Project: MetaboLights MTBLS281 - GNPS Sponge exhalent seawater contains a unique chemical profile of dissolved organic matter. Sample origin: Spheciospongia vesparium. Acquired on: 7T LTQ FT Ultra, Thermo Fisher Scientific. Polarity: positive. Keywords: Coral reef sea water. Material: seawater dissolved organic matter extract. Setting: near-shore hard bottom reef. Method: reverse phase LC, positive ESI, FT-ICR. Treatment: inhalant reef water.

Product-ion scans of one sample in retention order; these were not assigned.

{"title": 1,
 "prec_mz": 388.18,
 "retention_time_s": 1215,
 "mz": [216.2690, 242.0763, 243.0852, 303.1370, 320.9242, 326.2969, 328.9654, 330.2446, 339.0972, 342.3863, 343.1451, 344.1724, 352.1956, 352.9281, 360.2638, 369.0934, 370.1525, 371.0531],
 "i": [4, 4, 4, 4, 4, 8, 5, 8, 25, 9, 4, 6, 10, 5, 8, 5, 100, 79]}

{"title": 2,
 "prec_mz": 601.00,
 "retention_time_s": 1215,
 "mz": [227.2183, 384.4006, 385.4732, 421.2842, 445.2543, 454.9731, 473.2455, 473.9586, 481.2442, 501.4691, 536.8034, 543.4545, 554.4821, 555.2872, 556.0551, 565.1926, 582.3591, 583.1989],
 "i": [7, 9, 9, 7, 7, 35, 28, 7, 8, 9, 8, 7, 7, 12, 12, 40, 49, 100]}

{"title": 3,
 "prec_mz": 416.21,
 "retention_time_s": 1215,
 "mz": [321.1536, 339.1175, 342.0794, 351.9542, 353.2225, 356.2067, 357.2334, 358.1461, 361.0765, 371.1906, 372.2301, 373.3237, 380.1876, 381.1560, 396.8318, 397.3492, 398.1352, 399.0664],
 "i": [9, 13, 11, 10, 11, 9, 46, 8, 9, 51, 13, 14, 12, 8, 7, 29, 100, 57]}

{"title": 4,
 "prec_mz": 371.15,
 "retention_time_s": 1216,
 "mz": [241.0221, 245.0673, 246.0270, 247.2490, 307.1651, 311.2363, 313.2286, 321.2862, 324.3329, 325.1745, 327.0915, 328.0266, 335.0968, 339.0473, 343.0856, 352.2402, 353.0505, 354.1567],
 "i": [4, 6, 81, 5, 3, 6, 5, 14, 5, 10, 4, 3, 9, 100, 4, 21, 66, 7]}

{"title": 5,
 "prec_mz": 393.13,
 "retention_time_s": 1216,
 "mz": [244.9487, 267.1565, 267.9895, 303.0919, 317.2682, 321.1649, 329.1371, 331.1046, 339.3729, 347.1500, 348.0584, 349.2299, 351.1483, 357.1599, 361.2580, 365.1993, 374.1306, 375.0719],
 "i": [4, 4, 9, 11, 4, 6, 9, 4, 5, 20, 11, 8, 4, 26, 6, 9, 9, 100]}

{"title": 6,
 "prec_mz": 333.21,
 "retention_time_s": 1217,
 "mz": [151.0054, 203.0337, 230.8956, 237.1300, 247.1065, 257.0780, 259.1031, 269.2816, 271.1210, 272.9963, 287.2043, 289.2886, 291.1719, 297.0281, 305.1433, 314.3064, 315.0774, 316.2529],
 "i": [2, 3, 2, 3, 3, 3, 3, 5, 6, 5, 15, 4, 3, 17, 5, 3, 100, 3]}

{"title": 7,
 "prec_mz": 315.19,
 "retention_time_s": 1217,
 "mz": [185.1156, 189.1836, 199.1727, 241.1202, 251.1328, 255.1618, 257.2440, 259.1978, 267.1114, 269.0316, 271.2306, 273.1856, 278.8731, 283.0552, 285.1550, 287.2357, 297.0976, 298.2256],
 "i": [5, 5, 5, 10, 4, 13, 5, 6, 4, 18, 4, 4, 7, 6, 6, 10, 100, 4]}

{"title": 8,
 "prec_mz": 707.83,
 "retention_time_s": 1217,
 "mz": [283.2056, 409.1969, 411.4064, 519.3364, 588.2347, 627.0139, 635.3544, 650.2781, 654.1049, 661.8949, 664.2823, 669.8231, 671.2198, 672.2698, 677.0983, 689.1815, 690.0886, 698.5443],
 "i": [11, 21, 17, 18, 9, 9, 40, 11, 13, 9, 19, 11, 20, 19, 13, 100, 50, 11]}

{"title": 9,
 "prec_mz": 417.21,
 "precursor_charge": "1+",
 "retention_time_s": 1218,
 "mz": [240.9123, 246.1871, 247.0935, 339.1562, 340.3797, 353.0823, 355.0969, 356.9800, 371.1607, 372.1446, 373.1028, 381.2438, 385.1596, 387.0556, 389.0933, 398.2383, 399.0903, 400.0447],
 "i": [5, 8, 5, 6, 6, 7, 6, 7, 25, 17, 9, 11, 6, 6, 10, 8, 100, 8]}

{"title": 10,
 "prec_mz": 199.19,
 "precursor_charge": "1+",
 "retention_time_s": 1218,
 "mz": [80.8926, 83.0502, 83.9945, 93.9413, 96.0467, 96.9943, 98.1374, 108.0632, 111.0292, 122.0955, 140.0696, 153.0788, 157.0852, 157.8926, 163.0416, 171.0611, 181.0385, 182.0168],
 "i": [9, 14, 9, 7, 12, 9, 7, 10, 9, 13, 8, 13, 26, 8, 7, 34, 100, 12]}

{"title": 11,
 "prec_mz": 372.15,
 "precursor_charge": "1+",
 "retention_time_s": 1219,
 "mz": [190.9182, 245.1534, 246.0580, 247.0884, 310.3818, 321.0451, 322.1237, 325.0738, 326.1592, 327.0562, 328.1004, 336.9408, 339.0394, 340.0799, 353.1235, 354.1435, 355.1240, 357.8007],
 "i": [3, 10, 87, 57, 4, 8, 14, 7, 6, 9, 4, 4, 59, 100, 27, 38, 8, 4]}

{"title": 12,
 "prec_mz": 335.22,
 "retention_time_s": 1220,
 "mz": [175.1369, 205.0983, 220.9670, 243.1365, 256.9556, 271.0457, 273.0778, 274.8634, 277.1772, 278.8582, 281.1501, 289.1601, 290.0617, 291.1876, 299.1179, 303.1547, 317.0963, 318.0609],
 "i": [3, 3, 4, 3, 3, 8, 2, 2, 3, 3, 3, 7, 4, 7, 17, 5, 100, 10]}

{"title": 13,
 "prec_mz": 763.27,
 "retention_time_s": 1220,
 "mz": [393.2224, 436.1511, 459.1210, 472.9410, 563.3953, 597.4135, 670.8701, 688.4283, 689.0602, 691.2523, 701.1633, 716.4782, 718.3215, 719.3362, 727.0352, 727.8568, 745.0652, 746.1931],
 "i": [100, 4, 4, 8, 7, 5, 8, 4, 6, 9, 8, 5, 6, 9, 8, 6, 20, 7]}

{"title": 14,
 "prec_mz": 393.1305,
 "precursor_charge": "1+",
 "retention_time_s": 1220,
 "mz": [268.0231, 269.0015, 303.2292, 331.2022, 347.2009, 348.1727, 349.2041, 350.1737, 352.2926, 353.0303, 357.1543, 358.1692, 358.9258, 361.8930, 366.2421, 375.3029, 376.1991, 377.0979],
 "i": [9, 7, 8, 16, 8, 15, 42, 7, 8, 8, 8, 26, 8, 9, 9, 38, 100, 30]}

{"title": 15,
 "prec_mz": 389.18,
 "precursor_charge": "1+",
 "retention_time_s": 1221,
 "mz": [247.0638, 259.3121, 279.1764, 307.3687, 309.2300, 315.1891, 317.1069, 325.0695, 328.9731, 331.1155, 340.0656, 343.1737, 345.1836, 353.1676, 361.2763, 370.2608, 371.1126, 371.9870],
 "i": [5, 5, 4, 4, 7, 4, 4, 7, 4, 11, 20, 15, 13, 27, 6, 8, 100, 84]}

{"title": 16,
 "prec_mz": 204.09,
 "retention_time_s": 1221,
 "mz": [125.9184, 137.9621, 144.0102, 148.0626, 158.1182, 162.1121, 163.0349, 167.9038, 176.1004, 185.9581, 187.1009],
 "i": [58, 10, 6, 3, 2, 7, 2, 34, 8, 100, 7]}

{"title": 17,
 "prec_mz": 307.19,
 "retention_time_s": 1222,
 "mz": [179.1558, 214.9579, 223.0668, 229.1838, 233.1715, 243.1807, 247.1902, 249.2094, 261.1631, 262.0699, 263.1588, 264.9899, 271.0398, 275.1844, 279.1089, 288.2335, 289.1158, 290.0977],
 "i": [2, 2, 2, 3, 2, 4, 5, 2, 13, 3, 2, 4, 15, 2, 4, 3, 100, 9]}

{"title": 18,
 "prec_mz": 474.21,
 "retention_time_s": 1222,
 "mz": [206.1161, 347.2820, 350.1862, 374.2572, 376.2108, 386.2268, 412.0538, 413.3873, 427.1949, 427.9631, 429.2086, 430.1290, 431.2851, 437.2779, 438.2657, 455.1385, 456.1540, 457.1212],
 "i": [11, 9, 8, 9, 8, 9, 28, 18, 13, 18, 21, 25, 14, 12, 21, 83, 100, 41]}

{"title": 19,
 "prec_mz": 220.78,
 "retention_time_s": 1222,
 "mz": [94.9791, 142.1451, 147.1549, 161.1030, 161.9757, 174.0510, 175.0884, 176.0983, 177.1015, 178.0795, 179.0289, 180.1646, 189.1224, 192.0298, 192.9699, 201.9983, 203.0585, 203.9276],
 "i": [6, 6, 12, 15, 9, 7, 17, 7, 27, 22, 35, 6, 6, 11, 11, 53, 100, 21]}

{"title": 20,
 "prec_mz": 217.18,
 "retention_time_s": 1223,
 "mz": [73.1015, 107.1231, 135.0296, 144.9944, 146.9857, 149.0178, 156.1295, 171.1467, 171.8706, 175.0454, 176.0638, 184.9400, 187.0429, 189.0869, 190.2436, 199.0025, 200.0880, 201.9112],
 "i": [6, 3, 7, 5, 9, 3, 5, 20, 5, 40, 12, 5, 4, 45, 4, 100, 8, 8]}

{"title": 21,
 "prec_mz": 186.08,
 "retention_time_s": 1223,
 "mz": [80.9624, 116.0751, 125.9531, 126.9762, 130.1264, 135.9548, 137.8574, 139.9306, 141.9112, 143.1274, 143.9592, 155.9090, 158.0918, 168.0009],
 "i": [3, 7, 26, 5, 4, 2, 4, 3, 7, 2, 29, 2, 3, 100]}

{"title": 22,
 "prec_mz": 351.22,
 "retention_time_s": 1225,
 "mz": [221.1238, 265.0666, 277.2095, 287.1736, 291.1953, 294.8156, 295.3260, 303.2149, 305.0602, 307.2195, 308.2025, 314.7451, 315.2909, 319.1633, 323.2345, 332.1488, 333.0605, 334.1903],
 "i": [9, 7, 17, 6, 9, 5, 4, 6, 24, 5, 4, 4, 14, 7, 4, 8, 100, 6]}

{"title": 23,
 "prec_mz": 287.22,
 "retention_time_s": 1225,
 "mz": [148.9676, 176.8466, 187.2101, 213.0875, 217.0584, 223.0747, 225.0455, 227.1237, 229.1334, 241.2064, 243.0455, 244.2148, 245.1771, 251.1506, 257.1950, 259.2203, 269.0555, 269.9972],
 "i": [4, 2, 3, 5, 2, 4, 3, 6, 7, 13, 3, 2, 6, 7, 3, 11, 100, 6]}

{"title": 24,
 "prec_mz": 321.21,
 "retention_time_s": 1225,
 "mz": [247.1868, 257.2292, 259.2318, 260.9783, 275.0653, 277.2938, 278.2266, 279.1893, 285.2180, 291.1904, 293.2802, 303.0534, 304.0231],
 "i": [3, 2, 4, 3, 15, 6, 2, 2, 12, 2, 4, 100, 4]}

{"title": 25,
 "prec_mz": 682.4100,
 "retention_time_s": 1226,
 "mz": [303.1483, 373.2564, 407.3175, 422.4646, 427.1852, 490.2343, 519.1159, 555.0638, 601.0115, 622.2777, 623.4078, 645.5170, 646.4412, 647.1613, 655.5826, 664.0083, 664.5423, 665.2755],
 "i": [16, 15, 13, 16, 13, 15, 23, 17, 17, 17, 24, 19, 29, 48, 13, 100, 22, 14]}

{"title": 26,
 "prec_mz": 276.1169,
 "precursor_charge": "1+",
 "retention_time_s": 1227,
 "mz": [172.0344, 206.2246, 216.0856, 218.1032, 219.0680, 219.8779, 229.2608, 230.1871, 232.1831, 233.0254, 234.1677, 240.1237, 244.2528, 248.0491, 255.2302, 257.1855, 258.1196, 259.1486],
 "i": [7, 12, 8, 9, 9, 7, 11, 34, 13, 16, 11, 9, 7, 7, 8, 10, 100, 13]}

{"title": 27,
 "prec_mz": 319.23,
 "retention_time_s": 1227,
 "mz": [201.2489, 209.1342, 221.1854, 237.0410, 255.2714, 257.1451, 259.2210, 263.1867, 273.1181, 274.2114, 275.0281, 277.2903, 283.0732, 286.9182, 291.0459, 300.7021, 301.2119, 302.1609],
 "i": [4, 4, 3, 3, 9, 5, 11, 5, 29, 3, 6, 4, 24, 4, 5, 7, 100, 9]}

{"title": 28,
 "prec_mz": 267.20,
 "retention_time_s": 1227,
 "mz": [140.9872, 154.9597, 174.9476, 181.0692, 185.1501, 203.0151, 207.1150, 211.1001, 221.1562, 222.1208, 223.2215, 225.0884, 231.0667, 239.1693, 249.0392, 250.0126, 252.0844],
 "i": [2, 3, 2, 2, 2, 3, 4, 6, 6, 8, 4, 10, 16, 18, 100, 10, 2]}

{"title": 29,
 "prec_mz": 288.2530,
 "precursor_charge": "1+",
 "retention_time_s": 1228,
 "mz": [87.9516, 105.9715, 227.1463, 270.1823],
 "i": [18, 100, 59, 23]}

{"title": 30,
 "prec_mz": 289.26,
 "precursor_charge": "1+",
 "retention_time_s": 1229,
 "mz": [87.9533, 88.9173, 105.9791, 106.9917, 211.2648, 215.0775, 227.1401, 228.1189, 229.0530, 230.9452, 232.9468, 243.0703, 245.1800, 247.2087, 253.1405, 261.0639, 271.1273, 272.1485],
 "i": [16, 4, 88, 21, 4, 6, 39, 57, 15, 5, 10, 17, 7, 6, 7, 9, 100, 7]}

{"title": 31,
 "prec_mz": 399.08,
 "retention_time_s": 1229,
 "mz": [211.1883, 225.0977, 226.1424, 253.0968, 253.9470, 271.1984, 272.1376, 283.0650, 311.2366, 325.0567, 335.1476, 338.9299, 353.0509, 354.0396, 355.0724, 363.0923, 380.0061, 381.0645],
 "i": [4, 11, 7, 26, 5, 12, 6, 3, 3, 3, 4, 8, 19, 5, 7, 9, 12, 100]}

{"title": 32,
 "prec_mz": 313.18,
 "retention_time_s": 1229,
 "mz": [145.0287, 187.1785, 213.2242, 225.2227, 229.0459, 249.1387, 253.1043, 255.1426, 257.0075, 267.1649, 268.1175, 269.1234, 271.1294, 277.1144, 281.0881, 285.1509, 295.0932, 298.2940],
 "i": [4, 5, 4, 5, 4, 4, 10, 4, 6, 11, 6, 5, 13, 10, 3, 6, 100, 4]}

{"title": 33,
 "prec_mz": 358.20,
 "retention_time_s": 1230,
 "mz": [144.1578, 169.1547, 215.0626, 232.0467, 295.1014, 299.3539, 312.1423, 313.2887, 314.0904, 323.0262, 339.1893, 340.1108, 341.1643],
 "i": [4, 5, 7, 18, 2, 2, 100, 4, 2, 2, 5, 77, 6]}

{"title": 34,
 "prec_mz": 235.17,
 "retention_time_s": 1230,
 "mz": [123.0518, 151.0168, 162.9359, 165.1981, 175.1021, 175.9258, 177.0368, 178.9881, 189.1375, 191.0440, 192.9902, 193.9167, 199.0509, 203.0118, 207.0911, 217.0010, 218.1855, 220.1114],
 "i": [4, 6, 5, 4, 11, 4, 6, 69, 19, 7, 18, 5, 15, 4, 16, 100, 7, 8]}

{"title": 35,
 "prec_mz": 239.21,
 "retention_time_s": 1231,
 "mz": [133.0899, 151.0297, 161.1716, 163.1224, 167.1902, 168.9882, 177.0153, 179.2059, 183.1506, 193.1129, 195.0738, 196.9910, 202.9343, 207.1301, 211.1678, 218.2522, 221.0633, 222.0554],
 "i": [4, 6, 3, 4, 3, 4, 7, 12, 4, 5, 9, 20, 6, 4, 12, 3, 100, 11]}

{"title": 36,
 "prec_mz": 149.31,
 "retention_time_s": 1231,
 "mz": [56.9553, 73.9794, 92.9760, 94.0844, 96.1249, 103.0688, 105.9538, 106.9490, 107.8996, 109.0556, 110.0305, 119.8670, 120.8669, 122.0951, 131.0493, 133.0591, 135.0067],
 "i": [4, 14, 21, 12, 9, 26, 8, 94, 52, 17, 6, 11, 100, 10, 48, 4, 14]}

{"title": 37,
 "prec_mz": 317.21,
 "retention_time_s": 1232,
 "mz": [189.1507, 211.1618, 219.0318, 233.0736, 239.2150, 253.1302, 255.0471, 257.2009, 258.9859, 261.1857, 271.1470, 273.0388, 275.3389, 281.1750, 285.0973, 289.0876, 299.1111, 300.1788],
 "i": [17, 4, 4, 6, 6, 4, 4, 11, 5, 5, 15, 6, 6, 16, 5, 6, 100, 5]}

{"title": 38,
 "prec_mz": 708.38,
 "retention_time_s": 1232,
 "mz": [306.1965, 328.1655, 408.3098, 421.5151, 468.9818, 587.9214, 595.9462, 610.1693, 627.2146, 636.5345, 646.4347, 664.3561, 672.2773, 672.9826, 679.1556, 683.2574, 690.0262, 690.9912],
 "i": [33, 18, 15, 21, 12, 21, 17, 12, 28, 17, 17, 45, 17, 22, 21, 19, 100, 83]}

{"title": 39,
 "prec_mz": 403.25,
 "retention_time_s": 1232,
 "mz": [225.1320, 261.1861, 275.1168, 285.2198, 323.2179, 324.7815, 328.7980, 343.0023, 347.3456, 357.1053, 358.0583, 359.1957, 367.1814, 370.8920, 375.1694, 385.1354, 385.7991, 386.3785],
 "i": [4, 5, 5, 6, 5, 8, 7, 11, 5, 15, 16, 9, 22, 6, 8, 100, 6, 6]}

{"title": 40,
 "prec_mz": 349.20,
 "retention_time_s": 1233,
 "mz": [209.1010, 263.2040, 267.1537, 271.2502, 275.2043, 285.3481, 287.0859, 289.1953, 291.3122, 303.0508, 304.1774, 305.2954, 313.1095, 317.1730, 321.1834, 330.3477, 331.1836, 332.1373],
 "i": [5, 4, 3, 4, 4, 10, 4, 5, 4, 26, 5, 4, 19, 4, 6, 8, 100, 7]}

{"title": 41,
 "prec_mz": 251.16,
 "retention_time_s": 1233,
 "mz": [155.0213, 163.1002, 167.1889, 173.0548, 174.8942, 181.0222, 182.0142, 183.1431, 191.0426, 195.1308, 205.2086, 207.0309, 209.1749, 215.1256, 220.9125, 223.0088, 233.0325, 234.1934],
 "i": [4, 3, 4, 4, 3, 9, 100, 4, 17, 3, 6, 3, 7, 3, 3, 4, 65, 5]}

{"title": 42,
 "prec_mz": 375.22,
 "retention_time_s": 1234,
 "mz": [174.9994, 221.1617, 267.2203, 297.2163, 313.2293, 314.2602, 315.2112, 318.9219, 328.0726, 329.2466, 331.1747, 332.0673, 339.2600, 345.1293, 347.2356, 356.0281, 357.0184, 358.2391],
 "i": [5, 7, 5, 5, 7, 6, 23, 5, 5, 13, 9, 5, 14, 5, 6, 8, 100, 11]}

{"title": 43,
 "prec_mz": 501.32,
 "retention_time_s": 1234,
 "mz": [259.2794, 275.1916, 317.1376, 331.1509, 354.9665, 360.9279, 441.2589, 447.2869, 452.2500, 455.1482, 457.2695, 458.3724, 463.1425, 465.2494, 468.8236, 479.7832, 483.0873, 484.3776],
 "i": [4, 4, 5, 4, 6, 5, 5, 4, 4, 16, 5, 4, 4, 15, 7, 6, 100, 7]}

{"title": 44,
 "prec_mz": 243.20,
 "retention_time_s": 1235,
 "mz": [133.1063, 171.9912, 172.9209, 183.0844, 185.1786, 189.1760, 197.0434, 198.0903, 200.1897, 201.2057, 202.1022, 207.0831, 211.1967, 215.0067, 225.0097, 225.9471, 227.0563, 228.2241],
 "i": [4, 4, 4, 4, 4, 3, 12, 8, 8, 3, 5, 4, 4, 12, 100, 8, 4, 4]}

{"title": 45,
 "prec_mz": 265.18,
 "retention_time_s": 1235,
 "mz": [148.1629, 149.0951, 166.9471, 187.1704, 189.0390, 191.2369, 205.1513, 207.0277, 219.0645, 220.1969, 223.0876, 229.2068, 235.2390, 237.2507, 247.0276, 248.2545],
 "i": [2, 3, 3, 4, 3, 2, 6, 2, 14, 4, 5, 8, 2, 15, 100, 7]}

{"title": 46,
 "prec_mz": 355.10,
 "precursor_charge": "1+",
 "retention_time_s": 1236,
 "mz": [173.0299, 174.0760, 191.0067, 192.1365, 209.0530, 210.0529, 281.1974, 282.2790, 293.3166, 309.2435, 310.1758, 313.1413, 318.2722, 319.0397, 327.2556, 336.2219, 337.0894, 338.0343],
 "i": [15, 10, 11, 7, 12, 13, 4, 4, 4, 12, 4, 6, 3, 15, 4, 21, 100, 32]}

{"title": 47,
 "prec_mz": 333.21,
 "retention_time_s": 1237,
 "mz": [199.2285, 201.1698, 205.1996, 212.9373, 245.0513, 259.0274, 271.2866, 273.0815, 277.0506, 279.2864, 287.1541, 297.0658, 301.1861, 305.1972, 315.1687, 316.0515, 319.2190],
 "i": [2, 3, 3, 2, 4, 7, 5, 7, 2, 3, 11, 14, 4, 9, 100, 9, 2]}

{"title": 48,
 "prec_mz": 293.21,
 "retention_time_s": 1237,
 "mz": [163.1628, 191.1553, 215.1087, 220.1946, 229.2850, 233.1699, 235.2802, 237.0105, 247.1504, 248.0351, 249.1306, 251.1789, 257.1216, 261.0273, 263.2476, 265.1455, 275.0749, 276.1463],
 "i": [4, 3, 3, 11, 3, 6, 4, 5, 13, 3, 9, 5, 9, 3, 3, 7, 100, 8]}

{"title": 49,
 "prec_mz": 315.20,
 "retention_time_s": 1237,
 "mz": [171.1077, 177.0680, 213.0611, 215.2696, 227.1290, 231.2248, 241.0250, 243.1717, 251.2145, 252.9222, 255.2235, 259.0982, 269.0607, 273.1586, 279.0841, 286.9670, 297.0699, 298.1731],
 "i": [4, 4, 8, 5, 5, 5, 22, 3, 9, 6, 7, 8, 18, 14, 17, 11, 100, 6]}

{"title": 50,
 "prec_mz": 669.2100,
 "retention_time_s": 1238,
 "mz": [357.3799, 449.3957, 522.4899, 541.1503, 556.2132, 587.2424, 609.3351, 619.3766, 625.2521, 632.3344, 633.1771, 634.6183, 639.1844, 641.3239, 650.3785, 651.0723, 652.0233, 659.5562],
 "i": [11, 13, 12, 29, 14, 23, 11, 21, 47, 11, 73, 24, 35, 24, 60, 100, 11, 10]}

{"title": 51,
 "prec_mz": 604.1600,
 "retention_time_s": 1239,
 "mz": [377.0240, 414.2822, 494.9006, 509.0928, 513.2452, 523.1944, 525.1690, 540.9830, 545.1050, 545.6097, 559.3013, 560.2830, 563.3468, 567.3275, 568.3572, 585.2729, 586.1375, 586.9624],
 "i": [14, 14, 21, 17, 13, 16, 16, 14, 32, 20, 46, 25, 30, 27, 32, 65, 100, 21]}

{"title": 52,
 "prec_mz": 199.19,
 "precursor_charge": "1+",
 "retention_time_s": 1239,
 "mz": [80.9055, 82.9762, 93.0046, 96.9864, 97.9338, 107.9537, 114.0366, 115.0486, 121.9093, 126.1436, 129.0221, 143.1136, 156.9759, 157.8992, 163.9870, 170.9550, 180.9758, 182.0406],
 "i": [10, 13, 11, 11, 21, 9, 9, 9, 10, 9, 10, 14, 24, 15, 13, 17, 100, 19]}

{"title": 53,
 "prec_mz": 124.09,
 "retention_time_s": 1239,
 "mz": [82.9656, 94.9118, 96.0041, 105.9892, 106.9810],
 "i": [100, 2, 10, 10, 28]}

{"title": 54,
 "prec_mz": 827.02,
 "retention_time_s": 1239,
 "mz": [377.3187, 379.9707, 403.1516, 525.1196, 543.5184, 635.4764, 711.5211, 747.1029, 762.7587, 764.7280, 782.1656, 783.4039, 791.2611, 794.1761, 795.0370, 808.2917, 809.2269, 827.0085],
 "i": [22, 24, 15, 19, 22, 23, 19, 58, 35, 19, 30, 56, 48, 26, 15, 43, 100, 22]}

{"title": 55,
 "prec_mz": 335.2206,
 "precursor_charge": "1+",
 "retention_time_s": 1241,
 "mz": [239.1208, 247.0927, 253.1779, 271.1407, 272.9781, 275.1696, 281.2939, 287.1205, 289.0546, 290.0927, 291.2258, 293.0727, 299.0468, 303.3360, 307.2815, 316.3903, 317.1264, 318.3174],
 "i": [3, 2, 3, 9, 3, 7, 4, 3, 17, 3, 4, 4, 13, 2, 3, 5, 100, 5]}

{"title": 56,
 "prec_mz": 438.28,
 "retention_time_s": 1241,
 "mz": [153.1062, 237.2141, 327.0944, 344.4061, 374.2869, 375.0236, 391.1467, 392.2247, 393.1060, 393.7861, 394.3066, 395.2952, 402.0819, 403.0911, 419.3078, 420.1860, 421.0053, 429.2151],
 "i": [18, 6, 74, 7, 11, 8, 9, 16, 93, 7, 9, 13, 32, 24, 8, 100, 65, 8]}

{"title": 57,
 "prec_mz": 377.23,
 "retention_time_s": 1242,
 "mz": [250.1894, 263.1417, 275.1491, 280.9967, 315.1470, 316.3753, 317.1018, 330.9711, 332.1755, 333.1020, 341.0443, 341.7473, 345.2264, 347.3562, 350.2708, 358.2510, 359.1333, 360.2620],
 "i": [6, 4, 4, 3, 4, 4, 14, 13, 8, 6, 11, 5, 4, 6, 5, 18, 100, 14]}

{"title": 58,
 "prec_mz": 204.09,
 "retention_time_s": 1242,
 "mz": [83.9430, 118.9852, 125.8919, 138.0415, 144.0350, 158.1586, 161.9474, 162.8869, 168.0545, 176.0817, 186.0376, 187.1024],
 "i": [2, 2, 51, 10, 4, 2, 4, 3, 34, 5, 100, 7]}

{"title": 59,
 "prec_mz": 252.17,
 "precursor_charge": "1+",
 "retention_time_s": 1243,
 "mz": [140.1798, 163.2013, 170.1216, 181.0808, 182.0417, 183.0669, 192.1593, 195.1773, 196.2427, 206.1693, 224.0887, 232.8426, 234.1078, 235.2170],
 "i": [2, 3, 2, 6, 100, 61, 5, 4, 5, 5, 3, 2, 30, 7]}

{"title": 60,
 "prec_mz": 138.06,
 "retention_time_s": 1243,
 "mz": [68.9533, 81.9413, 96.0075, 96.9029, 105.9958, 109.1122, 110.0468, 110.9032, 120.0165, 121.8498],
 "i": [6, 4, 62, 100, 4, 2, 27, 5, 27, 7]}

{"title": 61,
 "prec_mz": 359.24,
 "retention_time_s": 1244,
 "mz": [229.0499, 257.2751, 271.2145, 275.1262, 297.2620, 299.2303, 300.2571, 313.1619, 315.3020, 317.2020, 318.1000, 323.2861, 326.8996, 329.1506, 331.1250, 340.1877, 341.0323, 342.2252],
 "i": [6, 4, 7, 5, 4, 9, 4, 16, 6, 5, 7, 11, 4, 5, 8, 7, 100, 21]}

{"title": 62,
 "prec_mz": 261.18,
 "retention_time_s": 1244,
 "mz": [114.8784, 125.9964, 161.0097, 179.1281, 181.1894, 185.0662, 197.0821, 198.2410, 201.0062, 203.1456, 205.1147, 215.0015, 217.0512, 219.1464, 225.1393, 232.9940, 243.0932, 244.1335],
 "i": [13, 17, 9, 10, 12, 55, 23, 19, 9, 7, 8, 25, 9, 28, 7, 16, 100, 13]}

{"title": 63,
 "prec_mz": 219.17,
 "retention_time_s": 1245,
 "mz": [121.1067, 147.0589, 159.0876, 161.0854, 172.9389, 175.0050, 177.0334, 178.0482, 191.0525, 201.0667, 202.1785, 203.0867],
 "i": [2, 2, 2, 3, 3, 5, 3, 2, 5, 13, 4, 100]}

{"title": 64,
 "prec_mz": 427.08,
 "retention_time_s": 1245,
 "mz": [189.1785, 269.0640, 271.1434, 300.1082, 339.2350, 341.9308, 365.2827, 367.3342, 371.0862, 380.1743, 381.1607, 382.1490, 383.2700, 384.2060, 390.9583, 397.1748, 408.2544, 409.1951],
 "i": [6, 14, 6, 10, 7, 6, 6, 13, 21, 11, 25, 22, 14, 6, 19, 10, 39, 100]}

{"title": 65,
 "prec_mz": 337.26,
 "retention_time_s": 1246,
 "mz": [174.9285, 191.1026, 196.9996, 211.0880, 223.0363, 251.2857, 275.3415, 275.9598, 291.0246, 292.0790, 293.2097, 301.0996, 302.3083, 305.1345, 309.1302, 309.8254, 319.1566, 320.0060],
 "i": [4, 2, 3, 2, 3, 2, 4, 3, 13, 5, 8, 16, 3, 4, 5, 5, 100, 10]}

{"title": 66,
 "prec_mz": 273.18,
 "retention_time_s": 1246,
 "mz": [134.9623, 137.0612, 159.1339, 189.1958, 203.1742, 213.1853, 214.1777, 215.1734, 217.1303, 227.0548, 227.9525, 229.1646, 231.0833, 237.0787, 244.1637, 245.0549, 255.1611, 256.1502],
 "i": [10, 8, 9, 6, 6, 16, 8, 19, 11, 25, 11, 10, 18, 14, 6, 17, 100, 14]}

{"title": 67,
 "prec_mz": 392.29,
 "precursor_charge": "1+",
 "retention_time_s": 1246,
 "mz": [148.9834, 149.9514, 166.9021, 167.9168, 260.8876, 308.2197, 330.1805, 331.1641, 332.2935, 337.9562, 346.3843, 347.0392, 348.0371, 356.2321, 357.1879, 364.1328, 374.1322, 375.1408],
 "i": [34, 17, 10, 8, 8, 6, 15, 8, 12, 11, 10, 20, 12, 21, 12, 10, 100, 49]}

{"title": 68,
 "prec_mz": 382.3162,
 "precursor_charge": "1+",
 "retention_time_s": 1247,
 "mz": [174.9420, 237.0947, 256.9581, 265.2489, 267.2097, 276.3001, 301.2224, 318.3967, 322.2315, 332.2039, 333.1723, 336.2456, 337.1588, 338.1308, 341.1628, 346.2640, 364.1311, 365.2586],
 "i": [40, 5, 5, 6, 9, 5, 5, 6, 13, 6, 6, 21, 18, 17, 9, 6, 100, 41]}

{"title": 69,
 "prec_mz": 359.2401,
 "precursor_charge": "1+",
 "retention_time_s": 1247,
 "mz": [185.2375, 288.0180, 289.1199, 296.0497, 297.1473, 297.9971, 299.8905, 314.1368, 315.2630, 316.2820, 318.0696, 324.2665, 329.2385, 341.1154, 342.0849, 343.0391, 351.2233, 359.2403],
 "i": [1, 1, 1, 1, 1, 1, 1, 3, 2, 1, 1, 2, 1, 1, 15, 4, 1, 100]}

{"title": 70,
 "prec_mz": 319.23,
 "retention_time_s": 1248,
 "mz": [209.0365, 219.1634, 239.0079, 240.9680, 245.0275, 248.9718, 255.1873, 257.0755, 259.0710, 261.1419, 263.1475, 273.1017, 274.9629, 283.1881, 287.0153, 291.2489, 301.1908, 302.0916],
 "i": [3, 3, 3, 3, 4, 4, 4, 3, 5, 3, 4, 15, 6, 10, 3, 6, 100, 7]}

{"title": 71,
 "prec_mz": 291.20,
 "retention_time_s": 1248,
 "mz": [159.1457, 193.0624, 205.2578, 211.1321, 213.2342, 217.1173, 227.2171, 229.0548, 231.0834, 234.9710, 245.1854, 247.0504, 249.0343, 255.2229, 261.1739, 263.0553, 273.1225, 273.8957],
 "i": [3, 3, 4, 3, 5, 6, 6, 3, 8, 7, 19, 4, 9, 15, 3, 6, 100, 5]}

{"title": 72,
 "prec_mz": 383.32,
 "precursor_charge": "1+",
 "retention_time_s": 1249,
 "mz": [175.1111, 233.1539, 242.0574, 287.2479, 295.2900, 304.2589, 309.3134, 319.1981, 320.1267, 323.3812, 337.1799, 339.1390, 347.0540, 347.9336, 355.2973, 365.0912, 366.1335, 368.3969],
 "i": [12, 3, 3, 5, 4, 5, 4, 5, 4, 4, 13, 5, 16, 5, 7, 100, 13, 8]}

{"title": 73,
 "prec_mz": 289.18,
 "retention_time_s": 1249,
 "mz": [105.9246, 191.0592, 204.9391, 215.2274, 225.0821, 227.1031, 229.2178, 230.1423, 231.1901, 233.1403, 243.0120, 245.1261, 247.2555, 253.1982, 261.1544, 270.2762, 271.1120, 271.8487],
 "i": [18, 100, 4, 5, 5, 12, 8, 4, 6, 8, 10, 5, 4, 8, 21, 4, 97, 4]}

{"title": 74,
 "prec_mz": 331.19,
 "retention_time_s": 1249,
 "mz": [203.0780, 213.1788, 233.1617, 243.0659, 249.0873, 253.0115, 271.1927, 275.1321, 285.1131, 287.0813, 288.1575, 289.1170, 295.1672, 299.2185, 303.2046, 313.1301, 314.0917],
 "i": [2, 4, 5, 3, 3, 2, 2, 3, 13, 3, 3, 3, 10, 5, 5, 100, 7]}
